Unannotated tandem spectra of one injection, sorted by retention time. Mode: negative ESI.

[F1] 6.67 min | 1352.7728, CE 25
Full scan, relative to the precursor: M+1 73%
#mass/charge | RelativeIntensity
369.337 | 784
328.662 | 733
290.089 | 1000
268.791 | 742

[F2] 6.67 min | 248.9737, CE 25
#mass/charge | RelativeIntensity
248.974 | 668
180.972 | 27
180.924 | 49
180.912 | 77
112.985 | 1000

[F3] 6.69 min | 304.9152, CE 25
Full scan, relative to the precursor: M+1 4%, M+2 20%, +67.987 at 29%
#mass/charge | RelativeIntensity
304.916 | 44
276.920 | 12
248.925 | 17
174.956 | 1000
146.961 | 161

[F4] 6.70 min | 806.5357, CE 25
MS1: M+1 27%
#mass/charge | RelativeIntensity
806.545 | 928
740.799 | 453
647.203 | 464
628.634 | 460
439.658 | 445
436.147 | 425
420.466 | 522
379.837 | 454
327.235 | 1000
299.260 | 814
112.985 | 608
105.055 | 356

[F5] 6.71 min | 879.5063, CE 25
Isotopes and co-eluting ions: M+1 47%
#mass/charge | RelativeIntensity
879.512 | 1000
625.614 | 235
279.234 | 258
253.219 | 270
241.012 | 290
217.960 | 277
134.967 | 254

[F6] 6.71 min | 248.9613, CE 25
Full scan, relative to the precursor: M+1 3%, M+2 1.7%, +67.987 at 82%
#mass/charge | RelativeIntensity
180.974 | 24
180.924 | 41
180.912 | 98
112.985 | 1000

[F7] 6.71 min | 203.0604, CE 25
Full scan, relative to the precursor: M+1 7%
#mass/charge | RelativeIntensity
203.060 | 231
201.045 | 30
184.950 | 21
184.876 | 15
175.065 | 20
161.013 | 1000
158.998 | 54
156.999 | 67
146.962 | 17
118.966 | 99
116.927 | 14
115.920 | 14
114.938 | 49
87.062 | 15

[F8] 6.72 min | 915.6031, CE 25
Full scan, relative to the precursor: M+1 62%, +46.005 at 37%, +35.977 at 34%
#mass/charge | RelativeIntensity
915.608 | 1000
896.323 | 223
788.815 | 200
697.435 | 444
628.909 | 212
607.403 | 568
563.383 | 232
479.268 | 452
389.236 | 561
277.182 | 910
205.161 | 386
152.111 | 201
112.985 | 290
77.923 | 196

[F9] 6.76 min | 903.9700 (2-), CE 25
#mass/charge | RelativeIntensity
1665.989 | 197
969.201 | 227
903.974 | 1000
677.364 | 196
496.591 | 213
301.905 | 246
290.090 | 656
242.905 | 200
214.105 | 634
112.985 | 401
101.515 | 175
87.008 | 375
76.746 | 192
75.200 | 181

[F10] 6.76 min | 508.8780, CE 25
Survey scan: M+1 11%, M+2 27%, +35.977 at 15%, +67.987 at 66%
#mass/charge | RelativeIntensity
304.915 | 1000
245.671 | 35
217.684 | 61
174.956 | 436
105.548 | 32

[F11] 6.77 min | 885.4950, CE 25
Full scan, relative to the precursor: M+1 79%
#mass/charge | RelativeIntensity
817.514 | 646
624.157 | 267
578.783 | 277
419.022 | 273
327.233 | 266
279.235 | 1000
255.035 | 264
215.039 | 654
194.245 | 241
170.973 | 242
158.814 | 273

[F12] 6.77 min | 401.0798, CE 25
#mass/charge | RelativeIntensity
388.128 | 103
357.089 | 319
331.110 | 332
313.098 | 168
301.908 | 102
299.897 | 97
265.149 | 138
264.938 | 155
214.867 | 99
213.989 | 311
180.972 | 169
112.985 | 1000
75.987 | 104

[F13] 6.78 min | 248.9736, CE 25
#mass/charge | RelativeIntensity
248.974 | 767
180.973 | 26
180.924 | 42
180.912 | 80
112.985 | 1000

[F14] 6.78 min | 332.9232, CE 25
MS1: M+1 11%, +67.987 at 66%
#mass/charge | RelativeIntensity
311.850 | 42
307.023 | 55
301.905 | 88
265.148 | 233
213.812 | 178
196.886 | 98
186.879 | 47
180.973 | 74
174.955 | 62
161.154 | 43
129.976 | 48
112.985 | 1000
90.958 | 45
83.076 | 41

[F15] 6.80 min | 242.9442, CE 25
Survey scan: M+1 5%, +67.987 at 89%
#mass/charge | RelativeIntensity
174.956 | 1000
148.957 | 16
146.961 | 253

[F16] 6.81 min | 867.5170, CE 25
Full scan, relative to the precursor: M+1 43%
#mass/charge | RelativeIntensity
867.513 | 1000
526.038 | 324
395.094 | 297
329.252 | 432
328.178 | 323
263.150 | 288
229.886 | 364
112.985 | 360
83.103 | 298

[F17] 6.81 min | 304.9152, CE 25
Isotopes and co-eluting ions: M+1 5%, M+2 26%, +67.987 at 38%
#mass/charge | RelativeIntensity
304.915 | 30
276.920 | 12
174.956 | 1000
146.961 | 168

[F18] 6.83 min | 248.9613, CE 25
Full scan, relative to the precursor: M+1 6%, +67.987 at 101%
#mass/charge | RelativeIntensity
180.972 | 28
180.923 | 41
180.912 | 91
112.985 | 1000

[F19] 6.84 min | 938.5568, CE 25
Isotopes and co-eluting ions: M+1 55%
#mass/charge | RelativeIntensity
938.557 | 1000
897.567 | 99
664.018 | 89
342.121 | 81
221.802 | 86
214.011 | 135
180.146 | 84

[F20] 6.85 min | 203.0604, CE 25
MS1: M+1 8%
#mass/charge | RelativeIntensity
203.060 | 243
201.045 | 31
184.951 | 16
175.066 | 19
161.013 | 1000
160.892 | 23
158.997 | 54
156.999 | 71
156.955 | 20
146.961 | 17
118.966 | 95
115.920 | 19
114.938 | 82
113.060 | 16

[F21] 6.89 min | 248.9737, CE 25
#mass/charge | RelativeIntensity
248.974 | 747
180.973 | 29
180.923 | 43
180.912 | 85
112.985 | 1000

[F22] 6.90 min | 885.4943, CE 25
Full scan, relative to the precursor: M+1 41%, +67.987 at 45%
#mass/charge | RelativeIntensity
817.508 | 744
656.654 | 329
327.235 | 558
281.333 | 331
279.234 | 1000
246.722 | 322
230.155 | 347
130.984 | 293
112.985 | 326
94.873 | 302

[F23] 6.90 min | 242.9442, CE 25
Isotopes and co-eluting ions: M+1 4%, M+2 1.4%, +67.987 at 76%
#mass/charge | RelativeIntensity
174.956 | 1000
148.956 | 20
146.961 | 264

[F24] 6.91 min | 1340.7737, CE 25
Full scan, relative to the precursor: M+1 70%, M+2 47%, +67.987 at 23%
#mass/charge | RelativeIntensity
1340.771 | 419
1049.706 | 169
290.089 | 1000
281.184 | 134
214.214 | 252
179.055 | 152
146.018 | 154
87.008 | 569

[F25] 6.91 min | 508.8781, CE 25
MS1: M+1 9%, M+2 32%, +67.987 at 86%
#mass/charge | RelativeIntensity
304.915 | 1000
200.404 | 40
174.956 | 466
144.205 | 35
137.764 | 34
103.830 | 32
91.448 | 35

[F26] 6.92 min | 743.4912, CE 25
#mass/charge | RelativeIntensity
743.489 | 386
683.516 | 272
631.097 | 110
295.192 | 108
279.234 | 979
253.218 | 1000
240.852 | 116
122.885 | 109
112.985 | 194
93.920 | 102

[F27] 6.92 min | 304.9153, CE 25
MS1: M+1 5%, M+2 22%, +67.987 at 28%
#mass/charge | RelativeIntensity
304.914 | 33
276.919 | 10
248.925 | 12
174.956 | 1000
146.961 | 172

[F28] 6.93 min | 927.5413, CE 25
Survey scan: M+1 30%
#mass/charge | RelativeIntensity
927.551 | 233
435.252 | 492
152.995 | 1000
149.167 | 129
112.985 | 221

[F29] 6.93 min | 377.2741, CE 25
#mass/charge | RelativeIntensity
308.902 | 258
294.783 | 269
215.975 | 496
172.940 | 325
160.015 | 266
112.985 | 284
104.953 | 1000

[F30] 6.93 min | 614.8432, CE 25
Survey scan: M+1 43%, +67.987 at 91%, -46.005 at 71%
#mass/charge | RelativeIntensity
491.258 | 388
410.881 | 785
363.394 | 313
342.890 | 795
274.905 | 1000
214.269 | 797
127.133 | 302

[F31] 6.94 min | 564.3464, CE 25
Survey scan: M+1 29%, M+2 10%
#mass/charge | RelativeIntensity
564.346 | 1000
292.217 | 29
241.218 | 33
215.041 | 50

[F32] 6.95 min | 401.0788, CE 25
#mass/charge | RelativeIntensity
357.090 | 327
333.004 | 151
331.110 | 523
331.067 | 101
329.000 | 111
313.100 | 347
283.838 | 104
264.940 | 206
264.873 | 189
248.907 | 109
180.973 | 289
112.985 | 1000
104.887 | 113

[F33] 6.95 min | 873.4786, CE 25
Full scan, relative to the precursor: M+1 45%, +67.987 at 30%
#mass/charge | RelativeIntensity
805.492 | 1000
634.235 | 213
344.284 | 225
281.253 | 257
267.234 | 358
112.986 | 224

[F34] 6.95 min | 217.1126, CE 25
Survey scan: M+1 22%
#mass/charge | RelativeIntensity
217.113 | 347
214.067 | 255
175.065 | 1000
159.860 | 234
158.976 | 115
148.958 | 226
148.949 | 330
146.961 | 369
133.017 | 130
127.870 | 230
120.954 | 119
115.921 | 99
96.959 | 179
87.008 | 96

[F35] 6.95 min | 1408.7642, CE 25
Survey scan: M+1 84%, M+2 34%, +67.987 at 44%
#mass/charge | RelativeIntensity
445.919 | 791
290.087 | 1000
114.132 | 617
109.975 | 589
89.025 | 597

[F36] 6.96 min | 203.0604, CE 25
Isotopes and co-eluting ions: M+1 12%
#mass/charge | RelativeIntensity
203.061 | 208
201.045 | 18
184.951 | 13
161.013 | 1000
160.893 | 16
158.998 | 51
156.999 | 59
156.956 | 15
146.961 | 15
118.965 | 83
114.938 | 66
99.925 | 13

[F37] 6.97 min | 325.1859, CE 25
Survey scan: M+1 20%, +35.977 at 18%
#mass/charge | RelativeIntensity
325.185 | 1000
279.857 | 45
214.947 | 36
189.008 | 358
188.950 | 39
182.935 | 38
174.956 | 85
146.961 | 57
126.905 | 76
104.953 | 58

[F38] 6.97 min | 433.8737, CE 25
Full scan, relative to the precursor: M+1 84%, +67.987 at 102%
#mass/charge | RelativeIntensity
245.040 | 219
214.139 | 703
214.116 | 380
177.132 | 274
174.956 | 1000

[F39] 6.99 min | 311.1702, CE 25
#mass/charge | RelativeIntensity
311.170 | 83
282.881 | 16
267.031 | 12
242.944 | 38
174.956 | 1000
146.961 | 87

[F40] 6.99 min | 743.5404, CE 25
#mass/charge | RelativeIntensity
683.514 | 369
495.885 | 119
334.203 | 101
279.234 | 906
263.728 | 95
253.218 | 1000
217.967 | 116
118.134 | 90
101.094 | 102

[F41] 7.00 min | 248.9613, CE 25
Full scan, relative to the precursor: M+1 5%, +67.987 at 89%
#mass/charge | RelativeIntensity
180.973 | 24
180.924 | 30
180.909 | 100
154.973 | 16
112.985 | 1000

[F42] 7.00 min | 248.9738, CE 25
#mass/charge | RelativeIntensity
248.974 | 758
180.973 | 30
180.924 | 35
180.912 | 85
112.985 | 1000

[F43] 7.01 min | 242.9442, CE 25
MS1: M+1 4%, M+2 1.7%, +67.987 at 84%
#mass/charge | RelativeIntensity
174.956 | 1000
148.957 | 16
146.961 | 268

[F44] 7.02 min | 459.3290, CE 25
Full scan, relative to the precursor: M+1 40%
#mass/charge | RelativeIntensity
459.329 | 1000
343.921 | 49
322.906 | 54
254.919 | 83
213.118 | 62
202.048 | 50
174.957 | 68
112.984 | 49

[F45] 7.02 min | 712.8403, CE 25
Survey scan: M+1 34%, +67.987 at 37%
#mass/charge | RelativeIntensity
666.440 | 126
554.375 | 119
438.462 | 132
434.298 | 108
304.917 | 1000
174.957 | 161
112.986 | 179
84.971 | 99
83.967 | 107

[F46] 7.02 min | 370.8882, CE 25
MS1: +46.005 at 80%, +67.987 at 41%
#mass/charge | RelativeIntensity
234.913 | 204
214.104 | 427
174.956 | 509
166.924 | 1000
133.945 | 131
117.067 | 115

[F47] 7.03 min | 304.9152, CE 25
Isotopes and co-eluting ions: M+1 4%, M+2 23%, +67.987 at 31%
#mass/charge | RelativeIntensity
304.915 | 37
276.920 | 10
248.927 | 11
174.956 | 1000
146.961 | 163

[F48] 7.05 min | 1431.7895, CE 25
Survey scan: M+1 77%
#mass/charge | RelativeIntensity
1289.627 | 494
855.092 | 425
618.787 | 454
565.321 | 563
407.492 | 419
214.856 | 1000
163.922 | 445

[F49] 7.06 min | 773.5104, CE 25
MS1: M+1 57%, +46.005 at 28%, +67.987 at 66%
#mass/charge | RelativeIntensity
381.953 | 91
267.188 | 109
129.940 | 81
112.985 | 1000

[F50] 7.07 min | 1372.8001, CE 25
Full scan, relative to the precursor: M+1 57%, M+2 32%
#mass/charge | RelativeIntensity
1372.794 | 1000
1034.356 | 621
357.170 | 501
290.090 | 759

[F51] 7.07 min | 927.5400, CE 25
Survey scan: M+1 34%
#mass/charge | RelativeIntensity
927.543 | 267
776.706 | 152
551.578 | 147
438.960 | 178
435.255 | 385
286.255 | 140
215.883 | 280
152.996 | 1000
112.984 | 160
78.958 | 172

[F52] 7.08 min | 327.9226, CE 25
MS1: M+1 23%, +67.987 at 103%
#mass/charge | RelativeIntensity
302.703 | 65
281.854 | 121
240.068 | 93
196.078 | 80
191.946 | 1000
174.957 | 75

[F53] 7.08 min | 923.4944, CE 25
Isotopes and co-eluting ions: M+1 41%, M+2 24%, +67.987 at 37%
#mass/charge | RelativeIntensity
855.503 | 1000
797.531 | 127
551.264 | 126
313.046 | 103
303.235 | 242
241.013 | 232
234.271 | 100
152.996 | 126
145.976 | 96

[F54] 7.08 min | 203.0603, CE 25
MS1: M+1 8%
#mass/charge | RelativeIntensity
203.061 | 234
201.045 | 27
175.066 | 26
161.013 | 1000
160.892 | 22
158.997 | 46
156.999 | 75
156.955 | 15
146.960 | 16
132.844 | 13
118.966 | 95
115.920 | 15
114.938 | 94
113.060 | 15

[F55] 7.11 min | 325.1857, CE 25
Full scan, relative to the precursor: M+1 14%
#mass/charge | RelativeIntensity
325.184 | 1000
213.980 | 90
210.949 | 54
189.008 | 354
174.956 | 81
146.961 | 111
104.953 | 39

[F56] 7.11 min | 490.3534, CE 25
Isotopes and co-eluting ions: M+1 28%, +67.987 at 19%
#mass/charge | RelativeIntensity
490.351 | 123
422.366 | 1000
311.927 | 37
286.939 | 65
254.866 | 42
218.982 | 39
171.912 | 39
85.013 | 33

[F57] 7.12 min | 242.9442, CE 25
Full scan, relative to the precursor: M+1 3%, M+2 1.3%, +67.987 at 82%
#mass/charge | RelativeIntensity
174.956 | 1000
148.957 | 15
146.961 | 270

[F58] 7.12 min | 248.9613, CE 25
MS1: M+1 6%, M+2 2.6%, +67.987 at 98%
#mass/charge | RelativeIntensity
180.972 | 26
180.924 | 30
180.909 | 97
112.985 | 1000

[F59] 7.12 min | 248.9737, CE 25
#mass/charge | RelativeIntensity
248.974 | 834
180.973 | 37
180.924 | 29
180.913 | 91
154.973 | 13
112.985 | 1000

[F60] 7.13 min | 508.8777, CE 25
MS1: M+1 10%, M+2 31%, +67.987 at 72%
#mass/charge | RelativeIntensity
486.098 | 45
304.915 | 1000
174.956 | 458
126.794 | 36
98.692 | 42
88.632 | 44
80.189 | 43

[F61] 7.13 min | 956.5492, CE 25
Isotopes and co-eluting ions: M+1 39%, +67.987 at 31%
#mass/charge | RelativeIntensity
889.030 | 121
788.122 | 105
733.618 | 145
435.992 | 106
420.484 | 118
367.987 | 106
293.689 | 111
180.974 | 188
112.985 | 1000
83.989 | 130

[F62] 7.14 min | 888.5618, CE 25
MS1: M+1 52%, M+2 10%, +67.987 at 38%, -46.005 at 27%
#mass/charge | RelativeIntensity
682.094 | 81
357.959 | 57
237.298 | 61
216.192 | 107
112.985 | 1000

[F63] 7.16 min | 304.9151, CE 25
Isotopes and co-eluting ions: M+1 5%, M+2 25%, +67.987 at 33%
#mass/charge | RelativeIntensity
304.915 | 36
276.920 | 13
248.925 | 16
174.956 | 1000
146.961 | 157

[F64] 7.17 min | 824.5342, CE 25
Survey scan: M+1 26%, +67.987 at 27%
#mass/charge | RelativeIntensity
255.235 | 1000
213.940 | 717
213.916 | 664
171.103 | 732
163.975 | 323
157.991 | 326
125.096 | 362
106.105 | 331
94.866 | 309

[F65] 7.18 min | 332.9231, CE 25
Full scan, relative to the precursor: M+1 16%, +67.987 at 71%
#mass/charge | RelativeIntensity
265.149 | 240
264.936 | 78
218.912 | 55
216.122 | 95
196.887 | 63
182.027 | 47
174.956 | 99
149.837 | 52
116.006 | 50
112.985 | 1000

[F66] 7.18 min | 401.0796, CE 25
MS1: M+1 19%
#mass/charge | RelativeIntensity
357.089 | 349
331.112 | 382
313.100 | 168
264.937 | 127
264.878 | 121
180.973 | 131
159.128 | 100
112.985 | 1000

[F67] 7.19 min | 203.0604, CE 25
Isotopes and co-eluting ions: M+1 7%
#mass/charge | RelativeIntensity
203.060 | 243
201.045 | 16
175.065 | 26
161.013 | 1000
158.997 | 40
158.927 | 14
156.999 | 72
156.954 | 16
118.966 | 88
115.920 | 19
114.938 | 70
113.060 | 14
91.070 | 14

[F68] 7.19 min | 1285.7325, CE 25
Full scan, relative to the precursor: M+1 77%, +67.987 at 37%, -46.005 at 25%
#mass/charge | RelativeIntensity
984.122 | 1000
328.533 | 812
315.776 | 825
298.329 | 970
146.704 | 890
146.443 | 810
102.451 | 964
90.627 | 705

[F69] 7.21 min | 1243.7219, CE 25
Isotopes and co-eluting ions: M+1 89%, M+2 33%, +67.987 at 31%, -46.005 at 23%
#mass/charge | RelativeIntensity
1197.714 | 575
723.629 | 370
635.355 | 295
346.176 | 263
303.275 | 359
292.851 | 311
213.890 | 1000
182.147 | 277
113.024 | 518
95.869 | 257

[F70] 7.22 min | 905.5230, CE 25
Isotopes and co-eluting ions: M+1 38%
#mass/charge | RelativeIntensity
905.530 | 1000
683.917 | 207
558.391 | 227
425.173 | 210
279.235 | 276
241.013 | 529
172.905 | 183
152.997 | 218
128.033 | 247

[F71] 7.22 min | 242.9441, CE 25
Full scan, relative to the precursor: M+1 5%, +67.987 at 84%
#mass/charge | RelativeIntensity
189.008 | 11
174.956 | 1000
148.957 | 20
146.961 | 269

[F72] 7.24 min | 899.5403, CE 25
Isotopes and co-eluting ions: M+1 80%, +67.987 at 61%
#mass/charge | RelativeIntensity
831.498 | 272
651.554 | 148
315.896 | 127
287.319 | 136
253.219 | 331
171.006 | 664
156.191 | 136
152.996 | 152
114.157 | 152
112.985 | 1000
105.955 | 133
78.958 | 328

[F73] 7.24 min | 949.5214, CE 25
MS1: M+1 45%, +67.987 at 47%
#mass/charge | RelativeIntensity
949.529 | 1000
495.940 | 359
359.747 | 365
318.876 | 363
281.252 | 419
217.963 | 462
175.861 | 357
169.028 | 461
152.996 | 583
112.985 | 459

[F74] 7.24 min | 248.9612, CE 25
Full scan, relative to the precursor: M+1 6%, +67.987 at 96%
#mass/charge | RelativeIntensity
180.973 | 32
180.924 | 27
180.912 | 97
154.973 | 11
112.985 | 1000

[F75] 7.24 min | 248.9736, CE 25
#mass/charge | RelativeIntensity
248.974 | 757
180.972 | 27
180.923 | 29
180.909 | 101
154.973 | 12
112.985 | 1000

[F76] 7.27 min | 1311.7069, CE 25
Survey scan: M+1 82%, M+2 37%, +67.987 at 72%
#mass/charge | RelativeIntensity
1240.540 | 982
509.002 | 1000
505.698 | 833
363.388 | 916
318.894 | 886
253.201 | 829
234.071 | 896

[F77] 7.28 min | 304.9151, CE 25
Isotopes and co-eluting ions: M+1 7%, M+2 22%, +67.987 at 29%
#mass/charge | RelativeIntensity
304.914 | 35
174.956 | 1000
146.961 | 144

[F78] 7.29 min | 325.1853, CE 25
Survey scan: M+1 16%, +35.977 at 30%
#mass/charge | RelativeIntensity
325.184 | 1000
279.860 | 42
256.862 | 45
217.040 | 37
199.962 | 36
189.008 | 286
174.957 | 62
146.962 | 55
126.904 | 38

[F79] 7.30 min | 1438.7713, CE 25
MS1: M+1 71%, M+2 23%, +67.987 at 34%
#mass/charge | RelativeIntensity
1370.781 | 473
1122.185 | 365
846.467 | 329
312.071 | 363
290.090 | 1000
198.138 | 280
168.898 | 292
87.008 | 457

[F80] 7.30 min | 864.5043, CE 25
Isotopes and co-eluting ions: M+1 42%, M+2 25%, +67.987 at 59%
#mass/charge | RelativeIntensity
861.766 | 144
798.801 | 130
512.863 | 120
287.010 | 126
233.098 | 127
122.047 | 113
112.985 | 1000
94.862 | 107

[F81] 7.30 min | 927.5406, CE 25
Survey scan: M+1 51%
#mass/charge | RelativeIntensity
927.553 | 474
867.879 | 110
832.728 | 101
610.236 | 139
435.252 | 751
341.091 | 105
213.980 | 109
174.955 | 146
152.996 | 1000
136.159 | 107
112.986 | 172
78.958 | 180

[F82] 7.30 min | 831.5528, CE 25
#mass/charge | RelativeIntensity
415.228 | 203
356.035 | 189
279.233 | 933
253.217 | 845
241.013 | 677
224.853 | 178
152.996 | 346
112.985 | 1000

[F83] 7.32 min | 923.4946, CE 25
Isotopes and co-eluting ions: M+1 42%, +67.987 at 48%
#mass/charge | RelativeIntensity
855.509 | 1000
553.284 | 82
391.227 | 158
301.220 | 182
262.026 | 71
255.234 | 196
241.012 | 205
170.119 | 77
163.109 | 64
156.956 | 72

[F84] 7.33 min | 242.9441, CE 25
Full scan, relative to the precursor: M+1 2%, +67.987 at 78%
#mass/charge | RelativeIntensity
213.878 | 11
174.956 | 1000
148.956 | 16
146.961 | 276

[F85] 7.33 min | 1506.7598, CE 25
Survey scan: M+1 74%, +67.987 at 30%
#mass/charge | RelativeIntensity
684.095 | 515
668.036 | 524
301.948 | 1000
290.088 | 897
287.145 | 455
221.262 | 475
219.581 | 452
145.296 | 481
141.958 | 538
137.250 | 432
117.547 | 430
87.008 | 703
80.734 | 429

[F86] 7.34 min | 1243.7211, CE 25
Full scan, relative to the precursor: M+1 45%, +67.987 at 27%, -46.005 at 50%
#mass/charge | RelativeIntensity
982.409 | 422
550.718 | 394
440.680 | 363
410.207 | 377
251.944 | 390
214.909 | 1000
123.142 | 359
92.091 | 335

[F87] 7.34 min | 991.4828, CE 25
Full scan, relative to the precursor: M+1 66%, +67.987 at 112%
#mass/charge | RelativeIntensity
855.509 | 1000
686.561 | 210
637.163 | 189
543.180 | 172
301.220 | 204
299.987 | 189
255.233 | 246
241.013 | 342
112.985 | 162

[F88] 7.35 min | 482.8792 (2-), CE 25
#mass/charge | RelativeIntensity
693.954 | 68
671.125 | 67
398.540 | 67
346.905 | 205
339.740 | 89
278.915 | 1000
223.308 | 82
217.137 | 123
207.851 | 74
184.842 | 70
160.474 | 73
129.069 | 69
101.548 | 64
99.831 | 75

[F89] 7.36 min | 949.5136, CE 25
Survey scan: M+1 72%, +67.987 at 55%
#mass/charge | RelativeIntensity
949.517 | 430
881.518 | 1000
571.534 | 337
279.235 | 313
249.809 | 270
225.821 | 293
182.945 | 255
127.973 | 299
112.985 | 517

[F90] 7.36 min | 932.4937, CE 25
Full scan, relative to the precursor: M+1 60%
#mass/charge | RelativeIntensity
379.226 | 239
250.545 | 226
239.415 | 231
210.641 | 261
180.812 | 246
138.381 | 257
112.985 | 1000
106.792 | 245
83.359 | 234

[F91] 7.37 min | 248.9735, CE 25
#mass/charge | RelativeIntensity
248.974 | 937
216.128 | 12
180.973 | 19
180.924 | 32
180.912 | 81
154.973 | 12
112.985 | 1000

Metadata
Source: Homo sapiens
MS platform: ABI Sciex 6600 TripleTOF
Run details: strain: PLC/PRF/5 (PLC) hepatocellular carcinoma cell line; material: Cultured cells; genotype: wild type; chromatography: HILIC; ACQUITY UPLC BEH Amide (100 x 2.1mm,1.7um)
Title: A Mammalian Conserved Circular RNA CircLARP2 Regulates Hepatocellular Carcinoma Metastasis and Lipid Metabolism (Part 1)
